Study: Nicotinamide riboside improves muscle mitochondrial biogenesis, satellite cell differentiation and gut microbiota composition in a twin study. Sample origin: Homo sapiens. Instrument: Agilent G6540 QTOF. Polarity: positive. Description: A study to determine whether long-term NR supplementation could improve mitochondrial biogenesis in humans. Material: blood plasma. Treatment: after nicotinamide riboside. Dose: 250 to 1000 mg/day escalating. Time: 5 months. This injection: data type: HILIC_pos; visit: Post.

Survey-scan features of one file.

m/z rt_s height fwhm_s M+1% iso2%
322.283 521 4.9e2 3 - -
571.457 521 4.1e2 18 - -
139.123 522 1.2e3 9 - -
439.384 522 4.4e2 6 - -
251.183 522 3.9e2 9 - -
243.287 523 5.8e2 7 - -
145.985 524 5.5e2 18 - -
540.444 524 4.5e2 12 - -
227.153 524 3.8e2 8 - -
136.931 525 5.1e2 10 - -
226.156 525 4.5e2 4 - -
261.958 526 4.3e2 6 - -
709.513 526 4.0e2 18 - -
276.196 527 8.3e2 36 - -
323.934 527 3.7e2 7 - -
124.039 527 5.3e2 15 - -
452.394 528 7.0e2 18 - -
226.181 528 6.4e2 13 - -
211.004 529 4.1e2 4 - -
195.184 529 5.5e2 12 - -
384.401 529 5.3e2 26 - -
199.142 529 5.1e2 6 - -
538.539 529 3.8e2 19 - -
336.324 530 7.1e2 20 - -
157.170 530 4.7e2 7 - -
139.050 530 4.0e2 6 - -
369.384 530 4.0e2 7 - -
229.198 530 6.1e2 8 - -
162.127 530 4.2e2 12 - -
310.313 531 6.3e2 2 - -
279.160 531 5.0e2 26 - -
364.340 532 5.2e2 43 - -
171.148 532 3.9e2 5 - -
439.381 532 3.7e2 18 - -
350.330 533 5.4e2 8 - -
266.222 533 5.3e2 24 - -
340.350 533 4.7e2 9 - -
111.056 533 4.5e2 15 - -
311.313 533 3.9e2 9 - -
537.534 534 7.2e2 7 - -
325.201 534 6.1e2 12 - -
145.985 535 6.3e2 44 - -
395.356 535 4.6e2 10 - -
395.168 535 3.8e2 9 - -
413.263 535 4.9e2 10 - -
151.036 536 4.7e2 17 - -
316.318 536 4.1e2 5 - -
384.347 536 1.2e3 20 - -
227.174 536 8.3e2 9 - -
600.466 536 4.3e2 18 - -
90.935 536 4.3e2 12 - -
565.565 537 4.9e2 10 - -
308.292 537 4.2e2 9 - -
196.124 537 4.0e2 5 - -
422.325 537 3.9e2 4 - -
312.364 538 4.5e2 9 - -
237.232 538 7.5e2 8 - -
226.160 538 6.7e2 11 - -
211.003 538 6.1e2 3 - -
658.512 539 4.0e2 6 - -
350.326 540 7.1e2 12 - -
137.070 540 5.0e2 5 - -
372.344 540 3.8e2 6 - -
408.368 541 7.4e2 13 - -
123.084 541 7.0e2 21 - -
279.157 541 4.6e2 5 - -
584.471 541 4.2e2 27 - -
103.050 541 5.4e2 2 - -
239.082 541 3.8e2 14 - -
614.485 542 5.6e2 10 - -
284.293 542 5.3e2 10 - -
124.039 542 5.0e2 13 - -
212.142 542 4.6e2 13 - -
218.984 543 9.4e2 4 - -
235.092 543 5.4e2 9 - -
168.121 543 7.5e2 6 - -
208.133 543 7.4e2 11 - -
203.063 544 4.2e2 4 - -
165.112 544 8.4e2 4 - -
199.130 545 8.0e2 6 - -
708.506 545 4.4e2 8 - -
255.943 545 4.2e2 8 - -
156.113 545 3.8e2 5 - -
199.143 546 5.3e2 7 - -
196.149 546 4.1e2 4 - -
325.201 546 3.9e2 10 - -
139.049 546 4.9e2 3 - -
243.288 546 4.8e2 48 - -
110.059 546 4.6e2 5 - -
112.040 547 5.5e2 16 - -
157.170 547 4.0e2 7 - -
136.112 547 8.9e2 23 - -
483.411 547 3.9e2 9 - -
266.223 547 3.7e2 4 - -
141.959 548 1.1e3 9 - -
537.535 548 7.9e2 36 56 -
675.671 548 5.9e2 6 - -
244.190 549 9.5e2 15 - -
136.931 550 5.6e2 13 - -
340.351 551 4.0e2 5 - -
193.930 551 4.9e2 12 - -
199.129 552 6.8e2 12 - -
226.179 552 4.5e2 7 - -
157.168 552 4.3e2 5 - -
439.382 552 4.0e2 5 - -
203.066 553 7.0e2 6 - -
540.447 553 4.8e2 19 - -
395.167 553 4.5e2 6 - -
137.071 553 4.2e2 9 - -
114.091 553 3.7e2 9 - -
157.132 554 5.8e2 4 - -
143.118 554 8.7e2 5 - -
284.296 554 5.9e2 38 - -
193.974 554 5.2e2 6 - -
225.131 555 8.0e2 6 - -
235.093 555 6.6e2 29 - -
496.420 556 6.1e2 25 - -
279.159 556 5.7e2 15 - -
212.147 556 4.6e2 7 - -
227.176 557 5.8e2 3 - -
166.121 557 3.7e2 16 - -
151.036 557 5.1e2 7 - -
556.441 557 4.9e2 20 - -
393.292 558 4.9e2 10 - -
322.287 558 4.9e2 17 - -
395.357 558 3.7e2 9 - -
104.071 559 1.1e3 6 - -
272.231 560 5.6e2 6 - -
428.337 560 5.2e2 38 - -
312.362 560 4.2e2 20 - -
237.233 560 7.9e2 6 - -
172.956 561 7.2e2 8 - -
145.075 561 5.2e2 29 - -
439.380 561 3.9e2 11 - -
350.326 562 6.7e2 26 - -
211.003 562 6.1e2 6 - -
336.325 562 6.0e2 15 - -
708.508 563 8.5e2 5 - -
84.959 563 4.3e2 16 - -
103.050 563 4.1e2 14 - -
310.310 564 9.4e2 7 - -
437.348 564 8.7e2 6 - -
225.131 564 6.0e2 4 - -
158.153 565 8.1e2 13 - -
208.135 565 7.3e2 19 - -
195.185 565 4.8e2 26 - -
199.129 566 7.4e2 9 - -
614.481 566 5.0e2 18 - -
209.138 566 4.2e2 4 - -
193.973 566 4.0e2 6 - -
214.252 568 3.9e2 20 - -
271.917 568 3.7e2 13 - -
227.174 568 7.7e2 8 - -
226.181 569 6.1e2 4 - -
157.169 569 5.6e2 9 - -
124.039 569 3.9e2 10 - -
139.049 570 3.9e2 26 - -
225.129 571 5.7e2 4 - -
380.339 571 4.3e2 12 - -
123.084 571 8.1e2 31 - -
273.252 571 6.1e2 9 - -
123.054 571 5.9e2 3 - -
312.363 571 4.5e2 15 - -
234.955 571 4.2e2 5 - -
424.363 573 6.5e2 10 - -
266.225 573 3.9e2 2 - -
437.343 573 7.0e2 7 - -
211.002 573 3.8e2 10 - -
272.234 573 3.8e2 10 - -
239.081 574 4.8e2 10 - -
203.064 574 4.7e2 10 - -
226.159 574 4.4e2 15 - -
675.676 574 4.8e2 29 - -
413.266 575 4.3e2 15 - -
225.131 576 7.0e2 6 - -
137.072 576 4.5e2 4 - -
90.935 576 3.9e2 16 - -
276.196 576 8.0e2 35 - -
103.050 577 4.1e2 12 - -
142.948 577 3.7e2 6 - -
600.466 578 4.4e2 20 - -
380.334 579 4.6e2 7 - -
124.039 579 4.1e2 21 - -
708.510 580 5.7e2 18 - -
452.394 580 5.4e2 20 - -
272.230 580 4.2e2 4 - -
227.178 580 4.8e2 5 - -
111.091 582 3.8e2 3 - -
149.023 582 9.3e2 15 - -
244.191 582 9.0e2 23 - -
372.346 582 4.0e2 9 - -
408.365 583 6.5e2 12 - -
237.233 583 4.6e2 7 - -
235.090 583 4.1e2 4 - -
193.930 584 4.2e2 10 - -
380.338 584 6.6e2 6 - -
369.383 584 4.7e2 13 - -
145.985 585 5.8e2 12 - -
166.122 585 4.9e2 6 - -
614.480 585 4.8e2 11 - -
